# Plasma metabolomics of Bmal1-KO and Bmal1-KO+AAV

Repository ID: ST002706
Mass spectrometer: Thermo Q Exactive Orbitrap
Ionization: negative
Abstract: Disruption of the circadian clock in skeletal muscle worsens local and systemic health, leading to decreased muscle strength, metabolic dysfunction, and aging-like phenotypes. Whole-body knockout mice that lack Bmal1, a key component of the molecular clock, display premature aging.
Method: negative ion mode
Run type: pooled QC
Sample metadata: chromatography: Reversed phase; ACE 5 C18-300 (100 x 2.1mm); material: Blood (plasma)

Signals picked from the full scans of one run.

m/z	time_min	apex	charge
96.922	0.74	1.9e5	-
225.099	0.75	5.4e6	1
132.030	0.75	5.2e6	1
310.965	0.75	1.8e6	1
339.992	0.75	3.5e5	1
160.917	0.75	1.9e5	-
368.923	0.75	1.9e5	1
348.015	0.75	3.6e5	1
346.942	0.75	3.6e5	1
158.920	0.75	3.2e5	-
304.025	0.75	2.5e5	1
205.839	0.76	7.9e5	1
260.983	0.76	6.1e5	-
209.834	0.76	2.4e5	-
130.925	0.76	2.2e5	-
168.949	0.76	2.2e5	-
161.850	0.76	1.8e5	-
80.974	0.76	3.8e6	1
266.991	0.76	3.5e5	-
334.036	0.76	2.5e5	1
430.962	0.76	2.4e5	1
328.970	0.76	1.8e5	-
250.954	0.76	1.1e7	1
232.988	0.76	5.4e6	1
118.051	0.77	1.5e6	1
292.939	0.77	4.0e5	-
166.027	0.77	3.3e5	1
346.035	0.77	2.6e5	1
214.978	0.77	2.4e5	2
168.850	0.77	1.8e5	-
286.931	0.77	5.4e5	-
288.928	0.77	3.7e5	-
304.973	0.77	2.8e5	1
308.913	0.77	1.9e5	-
256.962	0.77	1.8e5	-
196.811	0.77	5.3e5	-
215.032	0.77	4.5e5	1
130.051	0.77	3.7e5	1
203.799	0.77	3.1e5	-
294.936	0.77	2.5e5	-
156.895	0.77	1.9e5	-
94.925	0.78	1.2e6	-
276.995	0.78	1.0e6	1
275.998	0.78	2.6e5	-
217.016	0.78	2.3e5	-
170.847	0.78	1.9e5	-
279.907	0.78	2.3e5	1
96.922	0.78	2.2e5	-
197.808	0.78	3.1e7	1
195.811	0.78	2.5e7	-
201.802	0.78	3.4e6	-
92.928	0.78	1.9e6	-
193.815	0.78	1.5e6	-
140.994	0.78	5.6e5	1
139.997	0.78	2.7e5	-
261.022	0.78	1.8e5	1
239.115	0.79	5.2e6	1
160.842	0.79	4.3e6	-
162.839	0.79	4.1e6	1
297.073	0.79	6.1e5	1
154.898	0.79	2.9e5	-
128.035	0.79	2.8e5	-
202.998	0.79	1.9e5	-
275.091	0.79	1.9e5	-
146.046	0.79	6.8e6	1
281.099	0.79	6.9e5	1
204.004	0.79	6.7e5	-
362.030	0.79	3.1e5	1
158.847	0.79	2.6e5	-
232.093	0.79	2.1e5	1
188.031	0.79	5.0e5	1
210.012	0.79	2.7e5	-
206.001	0.80	1.9e5	-
152.054	0.80	4.9e5	1
103.973	0.80	4.6e5	-
210.065	0.81	5.2e5	1
86.983	0.81	5.0e5	-
130.992	0.81	2.7e6	-
216.073	0.81	6.4e5	1
146.966	0.81	2.7e5	-
187.861	0.81	2.6e5	-
129.991	0.81	2.5e5	-
189.858	0.81	1.8e5	-
174.088	0.82	6.0e6	1
131.082	0.82	1.4e6	1
232.047	0.82	4.7e5	1
119.947	0.82	4.2e5	-
88.980	0.82	1.8e5	-
226.102	0.82	3.6e5	1
242.075	0.82	3.0e5	1
114.002	0.82	1.9e5	-
221.851	0.83	1.0e6	1
205.839	0.83	5.5e5	-
207.836	0.83	5.0e5	-
185.875	0.83	2.9e5	1
225.845	0.83	2.8e5	1
220.855	0.83	2.5e5	-
97.011	0.84	1.1e6	1
102.956	0.85	5.9e5	-
104.954	0.85	2.2e5	-
